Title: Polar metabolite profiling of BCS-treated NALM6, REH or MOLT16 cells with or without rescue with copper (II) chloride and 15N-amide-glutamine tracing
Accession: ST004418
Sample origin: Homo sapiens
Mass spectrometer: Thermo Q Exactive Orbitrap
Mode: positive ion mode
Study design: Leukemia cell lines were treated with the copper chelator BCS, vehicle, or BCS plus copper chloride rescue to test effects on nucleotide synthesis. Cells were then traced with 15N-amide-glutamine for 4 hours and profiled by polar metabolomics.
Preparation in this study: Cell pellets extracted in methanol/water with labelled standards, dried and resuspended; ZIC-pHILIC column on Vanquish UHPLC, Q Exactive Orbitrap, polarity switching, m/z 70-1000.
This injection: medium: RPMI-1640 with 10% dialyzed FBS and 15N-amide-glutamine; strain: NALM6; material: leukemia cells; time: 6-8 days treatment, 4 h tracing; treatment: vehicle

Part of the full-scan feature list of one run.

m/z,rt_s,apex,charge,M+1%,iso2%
355.004,263,1.2e5,-,-,-
227.085,263,9.8e4,-,-,-
335.005,263,6.5e4,-,-,-
298.095,263,6.4e4,-,-,-
137.082,265,5.2e5,-,-,-
396.959,265,3.7e5,-,-,-
136.087,265,3.2e5,-,-,-
199.984,265,3.0e5,-,-,-
309.064,265,2.8e5,-,-,-
294.053,265,2.1e5,-,-,-
184.074,265,2.0e5,-,-,-
398.975,265,1.9e5,-,-,-
152.082,265,1.8e5,-,-,-
129.066,265,1.7e5,-,-,-
156.077,265,1.3e5,-,-,-
114.066,265,1.2e5,-,-,-
139.087,265,1.1e5,-,-,-
128.034,265,9.4e4,-,-,-
203.092,265,6.8e4,-,-,-
124.039,265,6.7e4,-,-,-
126.103,265,6.5e4,-,-,-
140.082,266,3.8e5,-,-,-
241.154,266,2.8e5,-,-,-
138.066,266,1.3e5,-,-,-
241.081,266,6.2e4,-,-,-
125.082,268,2.5e5,-,-,-
98.071,268,2.2e5,-,-,-
84.509,268,1.5e5,-,-,-
284.069,268,1.2e5,-,-,-
496.340,268,1.1e5,-,-,-
664.455,268,8.6e4,-,-,-
771.602,268,6.1e4,-,-,-
382.015,269,2.1e5,-,-,-
413.960,269,8.9e4,-,-,-
280.161,269,7.8e4,-,-,-
306.080,269,6.3e4,-,-,-
245.095,271,3.5e5,-,-,-
380.983,271,1.8e5,-,-,-
127.039,271,1.5e5,-,-,-
382.981,272,1.7e5,-,-,-
259.092,272,1.1e5,-,-,-
271.044,272,8.5e4,-,-,-
278.086,274,1.8e5,-,-,-
113.023,274,8.2e4,-,-,-
347.107,275,1.2e5,-,-,-
229.154,275,9.4e4,-,-,-
745.555,275,6.9e4,-,-,-
833.586,275,6.3e4,-,-,-
202.180,275,6.3e4,-,-,-
398.009,276,1.4e5,-,-,-
403.004,276,7.8e4,-,-,-
576.004,278,1.1e5,-,-,-
180.066,278,9.8e4,-,-,-
90.218,278,9.4e4,-,-,-
90.547,278,9.4e4,-,-,-
164.143,278,7.6e4,-,-,-
182.009,278,7.0e4,-,-,-
443.040,278,6.8e4,-,-,-
123.080,278,6.5e4,-,-,-
267.083,278,6.1e4,-,-,-
414.042,279,2.2e5,-,-,-
810.004,279,1.9e5,-,-,-
193.090,279,7.1e4,-,-,-
493.980,279,6.6e4,-,-,-
355.064,279,6.2e4,-,-,-
215.139,281,1.0e5,-,-,-
184.097,281,7.9e4,-,-,-
158.045,281,7.3e4,-,-,-
165.066,281,7.2e4,-,-,-
353.015,282,8.3e4,-,-,-
159.076,282,6.3e4,-,-,-
125.071,284,5.9e5,-,-,-
137.082,284,4.5e5,-,-,-
136.087,284,3.7e5,-,-,-
140.082,284,3.6e5,-,-,-
89.995,284,3.5e5,-,-,-
151.097,284,2.8e5,-,-,-
101.071,284,2.7e5,-,-,-
122.071,284,2.6e5,-,-,-
163.098,284,2.4e5,-,-,-
202.108,284,2.2e5,-,-,-
152.082,284,2.1e5,-,-,-
381.990,284,1.3e5,-,-,-
126.066,284,1.2e5,-,-,-
139.087,284,1.0e5,-,-,-
271.094,284,8.5e4,-,-,-
721.590,284,7.5e4,-,-,-
381.169,284,6.7e4,-,-,-
274.091,284,6.6e4,-,-,-
166.091,284,6.4e4,-,-,-
245.113,284,6.1e4,-,-,-
201.087,285,5.0e5,-,-,-
257.115,285,3.1e5,-,-,-
481.048,285,1.1e5,-,-,-
178.159,285,1.0e5,-,-,-
256.107,287,1.9e5,-,-,-
103.054,287,1.5e5,-,-,-
131.049,287,1.3e5,-,-,-
572.084,287,1.3e5,-,-,-
594.030,287,8.9e4,-,-,-
129.110,287,8.0e4,-,-,-
118.065,288,2.5e5,-,-,-
562.056,288,1.1e5,-,-,-
91.054,288,1.1e5,-,-,-
604.057,288,1.0e5,-,-,-
217.140,288,8.6e4,-,-,-
664.455,288,6.2e4,-,-,-
111.081,290,3.5e5,-,-,-
221.121,290,3.3e5,-,-,-
140.079,290,1.8e5,-,-,-
187.181,290,1.6e5,-,-,-
178.118,290,9.5e4,-,-,-
243.060,290,9.0e4,-,-,-
114.073,290,8.7e4,-,-,-
152.108,291,1.4e5,-,-,-
255.043,292,5.9e5,-,-,-
158.090,292,1.6e5,-,-,-
146.980,294,6.1e5,-,-,-
83.060,294,6.0e5,-,-,-
199.117,294,1.1e5,-,-,-
166.079,294,7.8e4,-,-,-
202.091,294,7.6e4,-,-,-
190.087,294,7.6e4,-,-,-
174.107,294,6.4e4,-,-,-
136.087,295,1.5e5,-,-,-
545.037,295,9.0e4,-,-,-
445.176,295,6.8e4,-,-,-
137.082,297,2.1e5,-,-,-
231.097,297,1.7e5,-,-,-
154.098,297,1.0e5,-,-,-
124.087,298,5.6e5,-,-,-
350.001,298,5.5e5,-,-,-
368.011,298,2.6e5,-,-,-
216.086,298,1.2e5,-,-,-
173.038,298,1.1e5,-,-,-
287.086,298,9.4e4,-,-,-
320.044,298,7.3e4,-,-,-
416.012,300,3.8e5,-,-,-
182.045,300,1.7e5,-,-,-
304.050,300,1.4e5,-,-,-
187.072,300,1.1e5,-,-,-
300.200,300,9.5e4,-,-,-
353.015,300,8.9e4,-,-,-
90.547,300,8.8e4,-,-,-
237.196,300,7.3e4,-,-,-
178.036,300,7.1e4,-,-,-
219.174,300,6.7e4,-,-,-
144.138,300,6.4e4,-,-,-
132.102,301,4.4e5,-,-,-
186.076,301,4.2e5,-,-,-
413.959,301,1.8e5,-,-,-
103.039,301,8.3e4,-,-,-
205.071,301,6.2e4,-,-,-
243.097,304,7.1e4,-,-,-
367.988,304,6.8e4,-,-,-
414.224,304,6.6e4,-,-,-
256.175,304,6.2e4,-,-,-
348.993,305,4.8e5,-,-,-
810.005,305,2.2e5,-,-,-
169.061,305,7.9e4,-,-,-
332.999,307,1.8e5,-,-,-
183.077,307,1.0e5,-,-,-
447.346,307,7.0e4,-,-,-
155.082,308,4.1e5,-,-,-
544.034,308,3.5e5,-,-,-
165.996,308,2.1e5,-,-,-
122.006,308,2.1e5,-,-,-
134.071,308,1.1e5,-,-,-
123.067,308,1.1e5,-,-,-
155.093,308,1.0e5,-,-,-
492.985,308,1.0e5,-,-,-
90.547,308,9.2e4,-,-,-
177.113,308,8.1e4,-,-,-
126.103,308,7.3e4,-,-,-
414.230,308,6.9e4,-,-,-
294.115,308,6.3e4,-,-,-
101.071,310,6.7e5,-,-,-
73.076,310,6.3e5,-,-,-
222.097,310,6.0e5,-,-,-
112.087,310,5.4e5,-,-,-
97.076,310,4.5e5,-,-,-
137.082,310,4.2e5,-,-,-
140.082,310,3.9e5,-,-,-
136.087,310,3.1e5,-,-,-
791.962,310,2.9e5,-,-,-
122.071,310,2.6e5,-,-,-
151.098,310,2.6e5,-,-,-
309.064,310,2.4e5,-,-,-
154.098,310,2.4e5,-,-,-
163.098,310,2.3e5,-,-,-
110.071,310,2.2e5,-,-,-
127.087,310,2.0e5,-,-,-
179.093,310,1.8e5,-,-,-
85.076,310,1.8e5,-,-,-
126.066,310,1.8e5,-,-,-
152.082,310,1.7e5,-,-,-
149.082,310,1.6e5,-,-,-
131.082,310,1.6e5,-,-,-
138.103,310,1.6e5,-,-,-
137.071,310,1.5e5,-,-,-
